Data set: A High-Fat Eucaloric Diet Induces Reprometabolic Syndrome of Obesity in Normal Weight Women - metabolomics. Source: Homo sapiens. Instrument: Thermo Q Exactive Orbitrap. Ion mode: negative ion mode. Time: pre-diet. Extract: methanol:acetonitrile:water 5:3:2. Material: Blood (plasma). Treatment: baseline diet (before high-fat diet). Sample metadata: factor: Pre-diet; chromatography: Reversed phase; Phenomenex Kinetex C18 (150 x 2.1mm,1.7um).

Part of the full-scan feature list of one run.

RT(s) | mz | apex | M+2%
100 | 254.968 | 6.9e4 | -
100 | 182.967 | 6.4e4 | -
100 | 220.965 | 6.1e4 | -
100 | 514.861 | 5.3e4 | -
100 | 416.884 | 5.1e4 | -
100 | 364.907 | 5.1e4 | -
100 | 402.905 | 5.0e4 | -
100 | 432.894 | 4.3e4 | -
100 | 476.863 | 4.2e4 | -
100 | 296.922 | 4.2e4 | -
100 | 544.851 | 4.0e4 | -
100 | 484.850 | 3.8e4 | -
100 | 538.822 | 3.8e4 | -
100 | 448.869 | 3.6e4 | -
100 | 490.879 | 3.4e4 | -
100 | 394.899 | 3.0e4 | -
100 | 422.892 | 2.8e4 | -
100 | 372.915 | 2.5e4 | -
100 | 400.889 | 2.4e4 | -
100 | 212.961 | 2.3e4 | -
100 | 288.953 | 2.1e4 | -
100 | 198.945 | 1.8e4 | -
100 | 196.946 | 3.3e5 | -
100 | 348.896 | 1.5e5 | -
100 | 446.873 | 7.4e4 | -
100 | 304.927 | 6.6e4 | -
100 | 158.969 | 5.4e4 | -
100 | 408.876 | 3.3e4 | -
100 | 530.835 | 3.3e4 | -
100 | 500.845 | 2.8e4 | -
100 | 380.883 | 2.6e4 | -
100 | 316.927 | 2.6e4 | -
100 | 552.838 | 2.2e4 | -
100 | 143.970 | 1.8e4 | -
100 | 280.909 | 2.9e5 | -
100 | 236.939 | 1.5e5 | -
100 | 122.035 | 1.5e5 | -
100 | 364.870 | 1.4e5 | -
100 | 310.898 | 1.3e5 | -
100 | 378.886 | 1.3e5 | -
100 | 226.936 | 1.1e5 | -
100 | 334.917 | 1.1e5 | -
100 | 350.891 | 9.0e4 | -
100 | 404.863 | 8.7e4 | -
100 | 266.929 | 8.2e4 | -
100 | 418.879 | 7.0e4 | -
100 | 388.889 | 5.7e4 | -
100 | 486.809 | 5.5e4 | -
100 | 462.848 | 5.5e4 | -
100 | 434.853 | 5.3e4 | -
100 | 432.858 | 5.3e4 | -
100 | 448.832 | 4.6e4 | -
100 | 554.796 | 4.5e4 | -
100 | 394.860 | 4.5e4 | -
100 | 386.873 | 4.4e4 | -
100 | 570.770 | 4.3e4 | -
100 | 282.906 | 3.5e4 | -
100 | 332.902 | 3.5e4 | -
100 | 298.881 | 3.4e4 | -
100 | 516.819 | 3.2e4 | -
100 | 568.811 | 3.1e4 | -
100 | 502.783 | 2.8e4 | -
100 | 502.841 | 2.7e4 | -
100 | 312.896 | 2.6e4 | -
100 | 454.861 | 2.4e4 | -
100 | 106.013 | 2.4e4 | -
100 | 214.919 | 2.3e4 | -
100 | 129.954 | 1.7e4 | -
101 | 296.883 | 1.5e5 | -
101 | 252.914 | 1.5e5 | -
101 | 336.875 | 1.4e5 | -
101 | 212.921 | 1.4e5 | -
101 | 320.901 | 1.4e5 | -
101 | 218.963 | 1.2e5 | -
101 | 100.998 | 1.1e5 | -
101 | 268.888 | 8.4e4 | -
101 | 402.847 | 6.3e4 | -
101 | 420.837 | 5.9e4 | -
101 | 229.060 | 5.7e4 | -
101 | 352.849 | 5.6e4 | -
101 | 380.844 | 5.6e4 | -
101 | 470.834 | 5.1e4 | -
101 | 418.821 | 4.9e4 | -
101 | 348.875 | 3.7e4 | -
101 | 350.834 | 3.5e4 | -
101 | 366.866 | 3.3e4 | -
101 | 500.824 | 3.2e4 | -
101 | 346.865 | 3.2e4 | -
101 | 488.824 | 3.1e4 | -
101 | 338.874 | 3.0e4 | -
101 | 472.850 | 2.9e4 | -
101 | 344.907 | 2.3e4 | -
101 | 129.974 | 2.0e4 | -
101 | 135.044 | 1.8e4 | -
101 | 360.881 | 1.7e4 | -
101 | 318.886 | 1.0e5 | -
101 | 334.860 | 9.3e4 | -
101 | 192.957 | 8.8e4 | -
101 | 266.872 | 7.3e4 | -
101 | 200.889 | 3.9e4 | -
101 | 330.891 | 3.8e4 | -
101 | 306.865 | 2.9e4 | -
101 | 102.961 | 2.2e4 | -
101 | 358.878 | 2.2e4 | -
101 | 336.858 | 2.2e4 | -
101 | 215.044 | 2.1e4 | -
101 | 254.912 | 2.0e4 | -
101 | 276.919 | 1.8e4 | -
102 | 100.963 | 3.1e5 | -
102 | 250.898 | 1.8e5 | -
102 | 144.953 | 1.7e5 | -
102 | 168.951 | 1.3e5 | -
102 | 262.904 | 4.5e4 | -
102 | 284.886 | 4.4e4 | -
102 | 118.929 | 4.4e4 | -
102 | 246.930 | 3.9e4 | -
102 | 184.925 | 3.9e4 | -
102 | 180.939 | 3.7e4 | -
102 | 290.891 | 3.7e4 | -
102 | 300.860 | 2.9e4 | -
102 | 88.987 | 2.2e4 | -
102 | 374.852 | 2.2e4 | -
102 | 159.040 | 1.9e4 | -
102 | 239.093 | 2.9e5 | -
102 | 234.924 | 1.8e5 | -
102 | 76.987 | 1.4e5 | -
102 | 216.898 | 6.9e4 | -
102 | 302.912 | 6.3e4 | -
102 | 222.903 | 5.9e4 | -
102 | 166.936 | 4.9e4 | -
102 | 97.003 | 3.6e4 | -
102 | 160.948 | 3.6e4 | -
102 | 294.875 | 3.3e4 | -
102 | 340.881 | 3.2e4 | -
102 | 252.896 | 2.5e4 | -
102 | 179.941 | 2.3e4 | -
102 | 362.863 | 1.5e4 | -
102 | 142.025 | 1.4e4 | -
102 | 258.917 | 1.3e4 | -
103 | 229.144 | 9.0e4 | -
103 | 194.936 | 2.6e4 | -
103 | 232.893 | 1.4e4 | -
103 | 159.102 | 1.2e5 | -
103 | 168.989 | 5.1e4 | -
103 | 246.075 | 3.8e5 | -
103 | 232.059 | 3.1e5 | -
103 | 214.145 | 2.9e5 | -
103 | 149.060 | 2.6e5 | -
103 | 134.046 | 2.3e5 | -
103 | 200.923 | 1.4e5 | -
103 | 256.920 | 1.2e5 | -
103 | 150.946 | 8.9e4 | -
103 | 206.929 | 8.4e4 | -
103 | 141.029 | 7.2e4 | -
103 | 257.066 | 6.1e4 | -
103 | 209.082 | 5.2e4 | -
103 | 222.872 | 5.1e4 | -
103 | 248.940 | 3.8e4 | -
103 | 215.129 | 3.4e4 | -
103 | 139.014 | 3.0e4 | -
103 | 180.041 | 2.9e4 | -
103 | 99.027 | 2.7e4 | -
104 | 171.102 | 3.6e5 | -
104 | 145.097 | 3.1e5 | -
104 | 241.092 | 1.2e5 | -
104 | 101.034 | 1.0e5 | -
104 | 178.066 | 9.7e4 | -
104 | 245.140 | 9.4e4 | -
104 | 169.086 | 9.2e4 | -
104 | 96.959 | 6.3e4 | -
104 | 73.039 | 4.4e4 | -
104 | 96.019 | 3.7e4 | -
104 | 170.056 | 3.6e4 | -
104 | 221.958 | 3.5e4 | -
104 | 128.045 | 3.5e4 | -
104 | 274.917 | 3.5e4 | -
104 | 137.054 | 3.1e4 | -
104 | 159.113 | 3.1e4 | -
104 | 187.097 | 3.1e4 | -
104 | 131.045 | 3.1e4 | -
104 | 207.942 | 3.0e4 | -
104 | 175.072 | 2.8e4 | -
104 | 324.907 | 2.6e4 | -
104 | 316.886 | 2.5e4 | -
104 | 167.045 | 2.4e4 | -
104 | 103.002 | 2.3e4 | -
104 | 193.926 | 2.3e4 | -
104 | 287.044 | 2.4e5 | -
104 | 241.039 | 1.6e5 | -
104 | 583.257 | 1.3e5 | -
104 | 262.621 | 1.3e5 | -
104 | 321.148 | 1.1e5 | -
104 | 541.266 | 1.1e5 | -
104 | 127.112 | 9.5e4 | -
104 | 315.182 | 8.6e4 | -
104 | 309.026 | 7.8e4 | -
104 | 232.925 | 5.4e4 | -
104 | 235.974 | 4.5e4 | -
104 | 164.071 | 4.4e4 | -
104 | 301.060 | 4.3e4 | -
